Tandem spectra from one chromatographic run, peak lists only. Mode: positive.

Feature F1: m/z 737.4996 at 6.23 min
737.5050 (100), 699.2982 (18), 658.2566 (12), 651.5316 (11), 591.1097 (12), 471.2635 (11), 458.1726 (14), 453.1880 (12), 437.1911 (22), 324.1944 (11), 321.2661 (11), 184.0823 (11), 129.1042 (11), 117.0923 (11)

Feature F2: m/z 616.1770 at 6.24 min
616.1768 (100), 614.1754 (11), 598.1802 (3), 571.1853 (3), 559.1694 (4), 558.1647 (16), 557.1614 (34), 555.1664 (6), 544.1373 (3), 519.2610 (3), 438.1931 (4), 437.1950 (4), 399.1846 (3), 227.0926 (3)

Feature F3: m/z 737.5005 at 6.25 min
737.4982 (100), 683.3336 (12), 641.3278 (14), 550.2772 (12), 504.2152 (13), 438.2077 (22), 437.1995 (33), 407.9980 (15), 347.1315 (15), 268.2641 (12), 250.9551 (16), 219.0501 (14), 181.0286 (12), 137.1375 (13)

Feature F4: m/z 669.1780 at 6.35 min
656.1520 (17), 617.1791 (20), 616.1782 (100), 615.9751 (14), 614.8951 (15), 614.1779 (32), 564.0339 (13), 556.1682 (14), 518.1199 (13), 373.4062 (17), 357.2933 (15), 280.9553 (15), 259.0908 (14), 199.0969 (13)

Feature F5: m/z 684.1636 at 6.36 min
658.1691 (18), 657.1705 (45), 656.2562 (12), 656.1718 (100), 638.1555 (28), 612.1787 (16), 595.1702 (55), 594.1675 (66), 592.1703 (14), 579.1442 (17), 539.1512 (15), 522.1442 (25), 521.1368 (100), 498.1567 (13)

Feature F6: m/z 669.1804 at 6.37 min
640.1904 (12), 635.2108 (12), 618.1816 (14), 617.1793 (69), 616.1706 (100), 614.6240 (20), 592.1661 (11), 572.0928 (12), 517.9797 (12), 489.1178 (11), 475.1163 (12), 275.1447 (11), 180.9002 (12), 139.0670 (12)

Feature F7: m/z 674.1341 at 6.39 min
656.1650 (24), 618.1810 (9), 617.1766 (36), 616.1765 (100), 615.1769 (4), 614.1763 (9), 612.1924 (4), 594.4925 (3), 594.1667 (10), 568.6176 (3), 557.1641 (4), 522.1432 (4), 521.1416 (9), 498.1603 (3)

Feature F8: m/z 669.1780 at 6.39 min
638.2201 (9), 618.1787 (12), 617.1748 (17), 616.2462 (22), 616.1787 (100), 615.1792 (13), 521.1485 (8), 500.1789 (9), 470.5602 (12), 442.2676 (8), 414.0548 (9), 267.1646 (11), 124.0833 (8), 95.0505 (10)

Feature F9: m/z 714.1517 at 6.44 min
712.2165 (11), 639.9838 (11), 635.1702 (10), 619.2004 (16), 618.1708 (28), 617.2432 (14), 617.1826 (39), 616.1724 (100), 571.1766 (14), 505.3401 (10), 398.8307 (11), 353.1531 (10), 314.2888 (11), 133.0916 (12)

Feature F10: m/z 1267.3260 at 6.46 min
1265.6813 (13), 684.1749 (8), 676.1164 (14), 650.1315 (8), 619.8832 (10), 617.1812 (64), 616.3398 (8), 616.2953 (9), 616.1743 (100), 615.1808 (12), 614.1773 (10), 598.2982 (10), 507.9307 (8), 393.2530 (11)

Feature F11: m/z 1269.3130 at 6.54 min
656.1574 (15), 634.1797 (12), 618.1798 (18), 617.1827 (73), 616.1767 (100), 615.2258 (14), 614.1741 (17), 534.1650 (14), 520.3035 (15), 491.2834 (12), 469.2636 (12), 284.1431 (18), 250.0145 (19), 199.7735 (12)

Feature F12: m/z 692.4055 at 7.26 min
676.4453 (10), 421.2264 (14), 372.1494 (11), 371.1596 (13), 369.1891 (10), 357.1584 (16), 346.2544 (11), 297.1077 (10), 186.1568 (13), 185.0819 (20), 184.0746 (100), 162.9989 (10), 124.0414 (11), 100.9914 (11)

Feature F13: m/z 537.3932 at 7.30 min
537.3956 (100), 467.1945 (11), 459.1390 (11), 397.2870 (11), 365.3195 (9), 326.1301 (12), 270.9601 (10), 242.2874 (12), 201.0172 (12), 184.0739 (22), 177.0125 (10), 172.0441 (10), 104.1034 (12), 95.0796 (11)

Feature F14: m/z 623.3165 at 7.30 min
623.3176 (24), 621.3942 (12), 526.3239 (9), 463.0404 (9), 462.2654 (14), 443.2534 (11), 283.0203 (28), 280.0398 (8), 209.9700 (8), 184.0721 (100), 176.9940 (8), 144.0739 (9), 140.9605 (14), 125.0040 (9)

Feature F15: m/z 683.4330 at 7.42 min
683.4284 (94), 647.4237 (14), 537.3906 (16), 532.3062 (13), 405.2804 (14), 373.2460 (13), 367.2896 (13), 341.3075 (22), 293.2146 (14), 293.0342 (16), 224.1189 (15), 220.9431 (15), 185.0758 (25), 184.0735 (100)

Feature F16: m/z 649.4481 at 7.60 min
649.4540 (13), 646.4020 (15), 632.1835 (9), 611.2825 (9), 507.1117 (8), 443.2173 (9), 381.1592 (8), 325.2619 (9), 289.1339 (10), 185.0779 (17), 184.0735 (100), 137.1026 (9), 117.0902 (8), 89.0607 (10)

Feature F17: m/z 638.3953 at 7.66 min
581.4065 (4), 372.1429 (5), 349.2902 (4), 341.2981 (8), 325.1650 (4), 322.2431 (4), 279.1024 (4), 187.0800 (4), 185.0786 (11), 184.0739 (100), 141.0384 (4), 124.9970 (4), 120.0665 (4), 86.0993 (4)

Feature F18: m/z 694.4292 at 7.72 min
508.3792 (13), 469.2333 (12), 439.3442 (12), 389.0820 (12), 364.2594 (12), 354.9788 (12), 345.2525 (11), 185.0771 (17), 184.0746 (100), 183.1584 (12), 123.0404 (12), 99.0808 (12), 99.0452 (12), 97.1041 (16)

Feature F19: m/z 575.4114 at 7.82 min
575.4114 (100), 573.3562 (10), 506.3502 (9), 431.2756 (9), 399.1050 (8), 385.2137 (10), 377.3008 (9), 353.2244 (10), 322.2646 (13), 321.2341 (8), 290.7416 (9), 223.0517 (8), 216.1325 (8), 211.0977 (9)

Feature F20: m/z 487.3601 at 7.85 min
487.3618 (100), 441.2606 (12), 404.2800 (14), 382.2502 (13), 351.1202 (11), 275.1182 (11), 267.0411 (15), 259.1035 (13), 233.1595 (15), 219.0970 (12), 201.1608 (14), 187.1098 (13), 166.9844 (13), 163.0114 (17)

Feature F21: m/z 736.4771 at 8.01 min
689.4529 (12), 687.4709 (11), 687.4344 (25), 686.4341 (17), 657.1507 (11), 595.1766 (12), 537.4072 (11), 503.0465 (11), 471.3803 (12), 425.2574 (12), 362.8534 (11), 185.0757 (20), 184.0745 (100), 81.0336 (13)

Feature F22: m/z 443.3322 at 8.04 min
443.3319 (100), 437.1863 (9), 340.2088 (10), 324.3231 (9), 304.7904 (9), 260.9241 (10), 237.1037 (9), 225.1704 (11), 199.0267 (9), 184.0738 (12), 153.0643 (9), 142.9451 (10), 142.8786 (10), 89.0569 (9)

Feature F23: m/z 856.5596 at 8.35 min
854.5460 (12), 853.5809 (15), 782.5489 (12), 538.3935 (14), 537.3948 (21), 489.2674 (15), 463.3570 (12), 373.2334 (17), 338.1122 (11), 275.1778 (12), 185.0747 (13), 184.0730 (100), 172.0832 (12), 166.2097 (11)

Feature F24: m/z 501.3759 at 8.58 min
501.3738 (100), 402.1850 (12), 389.2863 (10), 283.2593 (10), 279.0164 (11), 251.1348 (12), 192.1357 (10), 191.0186 (11), 184.8925 (13), 177.0947 (10), 164.9309 (15), 158.9612 (11), 137.9653 (10), 98.1078 (11)

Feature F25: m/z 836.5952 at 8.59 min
836.6034 (17), 819.5728 (17), 779.6016 (17), 537.3947 (61), 499.3086 (16), 496.4035 (15), 437.1869 (16), 422.2378 (15), 339.2842 (20), 220.1815 (16), 185.0763 (19), 184.0725 (100), 104.1035 (15), 89.0608 (15)

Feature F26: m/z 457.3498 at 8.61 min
457.3495 (100), 357.2409 (10), 354.1854 (8), 315.3649 (9), 314.2715 (8), 194.0083 (12), 190.9855 (9), 182.0598 (8), 179.0708 (10), 175.1109 (10), 149.0578 (12), 123.0537 (10), 109.0965 (8), 98.9720 (10)

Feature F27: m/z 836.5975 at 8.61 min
629.5275 (13), 538.3971 (22), 537.4331 (21), 537.3895 (43), 531.2288 (14), 462.3265 (15), 391.2378 (15), 351.1579 (15), 321.1986 (15), 258.8318 (13), 194.1301 (14), 184.0727 (100), 166.0611 (13), 91.0565 (13)

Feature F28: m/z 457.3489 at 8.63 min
457.3486 (100), 455.2947 (6), 412.1400 (7), 373.1489 (6), 339.2949 (7), 325.2798 (6), 315.1989 (12), 255.9678 (6), 252.1341 (7), 250.9739 (7), 217.1214 (6), 185.0843 (6), 151.0422 (9), 135.0874 (7)

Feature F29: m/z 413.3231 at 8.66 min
413.3222 (100), 355.0911 (8), 353.4037 (8), 311.2867 (9), 303.1790 (8), 237.1650 (8), 233.2263 (7), 205.1245 (8), 147.1176 (10), 137.1328 (11), 135.1151 (11), 131.0904 (8), 91.0186 (9), 81.0693 (11)

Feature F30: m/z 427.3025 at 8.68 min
427.3017 (100), 425.2858 (53), 371.2505 (13), 345.2193 (14), 332.2649 (15), 324.3289 (20), 318.2129 (13), 281.1519 (16), 246.1726 (15), 241.1583 (14), 198.2479 (14), 185.0761 (12), 184.9842 (14), 139.1116 (16)

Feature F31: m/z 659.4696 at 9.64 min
659.4672 (100), 657.5597 (23), 617.1841 (17), 616.1761 (14), 532.4845 (14), 383.2031 (14), 361.3212 (15), 357.9135 (15), 351.0906 (14), 344.7909 (14), 291.2231 (18), 235.1245 (17), 227.1254 (20), 217.1419 (16)

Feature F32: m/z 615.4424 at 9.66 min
615.4400 (100), 613.4316 (10), 611.3606 (12), 573.3579 (9), 547.5010 (9), 447.3865 (10), 397.3118 (10), 373.1832 (8), 349.2677 (8), 317.1356 (9), 273.9621 (9), 242.8483 (8), 198.1218 (9), 184.8926 (9)

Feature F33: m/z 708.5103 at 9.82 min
706.4836 (24), 663.4501 (67), 607.3888 (100), 552.3292 (55), 551.3223 (33), 497.3470 (19), 495.2624 (43), 449.3147 (20), 371.1621 (32), 345.1345 (19), 312.1888 (19), 303.1168 (18), 184.0728 (31), 105.0670 (20)

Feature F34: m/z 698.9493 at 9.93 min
698.9526 (100), 696.9998 (24), 695.9756 (38), 614.0477 (16), 537.4364 (15), 438.2221 (15), 429.3541 (17), 363.2434 (15), 316.2020 (15), 284.8236 (16), 283.2624 (14), 261.1653 (23), 259.1709 (19), 87.0435 (26)

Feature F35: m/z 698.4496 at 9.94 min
698.4487 (100), 558.9985 (18), 417.2511 (20), 361.3137 (17), 341.1932 (29), 319.2101 (32), 301.1403 (16), 282.1160 (17), 276.1910 (17), 203.1283 (53), 200.1164 (41), 190.9007 (39), 115.0795 (16), 87.0455 (35)

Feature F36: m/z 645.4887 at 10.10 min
645.4886 (100), 587.0666 (12), 535.0242 (12), 339.1704 (12), 330.1919 (13), 312.1922 (13), 303.8543 (15), 265.1605 (12), 208.1047 (12), 203.0600 (15), 189.1110 (13), 157.1217 (13), 87.0462 (12), 80.9477 (12)

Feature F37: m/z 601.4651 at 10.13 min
601.4686 (100), 599.4017 (10), 475.1165 (11), 465.0788 (10), 437.2040 (10), 384.2352 (10), 371.1511 (11), 357.1582 (10), 315.3578 (10), 297.9821 (10), 202.0557 (9), 153.0891 (11), 90.9788 (12), 48.0765 (10)

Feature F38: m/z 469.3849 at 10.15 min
469.3850 (100), 467.5299 (11), 399.3634 (10), 366.3644 (12), 295.2911 (12), 278.0244 (11), 269.0918 (12), 240.2333 (10), 230.1343 (10), 184.2038 (9), 132.1052 (11), 111.0444 (10), 93.0726 (12), 88.8939 (11)

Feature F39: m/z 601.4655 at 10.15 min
601.4649 (100), 599.3837 (13), 503.4925 (14), 389.2508 (12), 349.1901 (13), 334.0974 (14), 331.2296 (12), 319.2351 (16), 297.2722 (13), 186.9931 (13), 185.0871 (12), 162.9101 (13), 111.0423 (13), 109.0965 (13)

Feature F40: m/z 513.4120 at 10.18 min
513.4109 (100), 511.4009 (19), 510.2414 (14), 373.1684 (16), 330.0333 (13), 319.1287 (14), 257.8064 (17), 225.1886 (13), 142.1431 (13), 140.0723 (15), 115.0771 (12), 103.0595 (15), 97.1023 (12), 89.0589 (14)

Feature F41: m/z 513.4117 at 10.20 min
513.4108 (100), 449.3864 (7), 425.4255 (7), 411.2730 (9), 371.1700 (7), 310.9713 (6), 293.1431 (7), 283.2714 (6), 256.2607 (12), 205.1275 (7), 181.0822 (8), 150.0545 (7), 140.0652 (7), 81.0694 (7)

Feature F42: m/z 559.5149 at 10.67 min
559.5120 (100), 557.4957 (16), 557.4196 (15), 557.3126 (14), 515.3275 (16), 515.2959 (18), 476.3997 (14), 473.3761 (15), 369.1852 (15), 329.0082 (14), 137.1375 (14), 135.0065 (15), 125.0729 (15), 80.9477 (13)

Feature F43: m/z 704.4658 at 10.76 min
704.4641 (100), 702.4734 (14), 661.0084 (14), 621.4684 (16), 569.4618 (16), 536.7009 (14), 373.1450 (16), 370.8331 (15), 273.2106 (15), 206.1429 (17), 177.1241 (18), 157.1248 (48), 98.8790 (14), 87.0425 (15)

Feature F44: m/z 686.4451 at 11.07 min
686.4418 (100), 683.4558 (81), 656.7737 (55), 649.0026 (52), 435.3350 (54), 356.8278 (58), 347.1798 (62), 229.1526 (54), 216.9165 (52), 180.8789 (59), 177.1158 (54), 157.1019 (54), 156.8504 (55), 87.0462 (54)

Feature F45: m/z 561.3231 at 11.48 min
561.3270 (100), 559.5199 (73), 559.4611 (17), 559.3809 (51), 516.3284 (22), 515.3204 (20), 421.2258 (13), 387.1873 (14), 385.1809 (20), 371.1846 (14), 349.1920 (13), 244.8525 (14), 225.1143 (22), 208.8887 (15)

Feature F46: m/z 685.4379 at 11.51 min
685.4290 (100), 683.4418 (22), 530.8535 (19), 474.6663 (18), 472.1793 (20), 471.3115 (22), 267.1260 (18), 242.8470 (20), 227.1377 (24), 208.8885 (19), 203.0744 (18), 148.9292 (19), 119.0906 (21), 97.1042 (20)

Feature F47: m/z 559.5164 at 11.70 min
559.5128 (100), 557.4440 (21), 557.4077 (26), 515.4663 (30), 458.2969 (22), 457.2703 (20), 320.8608 (23), 243.1292 (30), 191.0353 (22), 174.9639 (21), 158.9864 (24), 158.9616 (22), 148.9828 (18), 120.9899 (21)

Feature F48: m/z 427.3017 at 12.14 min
427.3026 (100), 425.3690 (17), 425.3011 (16), 379.2213 (11), 371.1583 (21), 360.2189 (12), 357.1410 (12), 319.8853 (11), 311.3464 (17), 309.2839 (13), 267.1290 (15), 158.9660 (13), 149.1306 (11), 123.9395 (14)

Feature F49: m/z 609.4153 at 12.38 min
609.4130 (100), 607.3478 (14), 565.5673 (16), 442.8829 (16), 430.0673 (17), 394.4608 (15), 379.1287 (14), 355.0952 (16), 345.0276 (17), 282.3140 (30), 271.0258 (15), 226.9520 (16), 108.0692 (17), 86.0956 (16)

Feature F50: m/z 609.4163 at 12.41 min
609.4153 (100), 520.5919 (18), 483.3416 (12), 481.2592 (12), 371.1655 (14), 323.9194 (13), 318.2524 (12), 303.1380 (12), 287.1604 (12), 282.3117 (32), 233.9134 (14), 177.0499 (13), 123.0450 (12), 87.0445 (14)

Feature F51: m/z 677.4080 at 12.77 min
677.4092 (100), 563.1334 (14), 495.2485 (14), 347.0097 (13), 307.1798 (13), 288.0638 (16), 283.2728 (14), 230.9887 (15), 206.0940 (15), 189.0140 (17), 176.9361 (14), 152.9048 (15), 131.0724 (16), 124.0437 (13)

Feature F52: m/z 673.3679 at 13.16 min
671.3295 (13), 670.5242 (12), 641.3945 (11), 539.3917 (25), 538.3955 (56), 537.3937 (100), 531.4313 (13), 420.7854 (12), 417.2007 (11), 342.0951 (11), 231.1581 (12), 216.9315 (12), 158.9714 (14), 120.9636 (13)

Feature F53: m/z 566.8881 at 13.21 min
323.9729 (6), 294.9329 (11), 260.8603 (6), 252.7408 (6), 227.9503 (11), 226.9507 (100), 226.0934 (7), 159.9678 (5), 158.9654 (20), 153.1162 (7), 148.9899 (6), 115.1006 (9), 90.9740 (11), 69.9378 (5)

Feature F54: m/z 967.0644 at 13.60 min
924.0213 (20), 923.0089 (36), 922.0089 (100), 918.7856 (14), 794.6916 (13), 779.3894 (15), 767.4981 (15), 722.6415 (15), 370.0524 (14), 326.9092 (13), 323.9086 (12), 308.9411 (15), 242.9147 (13), 203.0287 (18)

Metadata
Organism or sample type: Mus musculus
Instrument: maXis
Sample: sex: female; health: healthy; extract: ethanol-water (9:1); method: extraction ethanol-water (9:1); C18 positive ESI; genotype: germ free
Study: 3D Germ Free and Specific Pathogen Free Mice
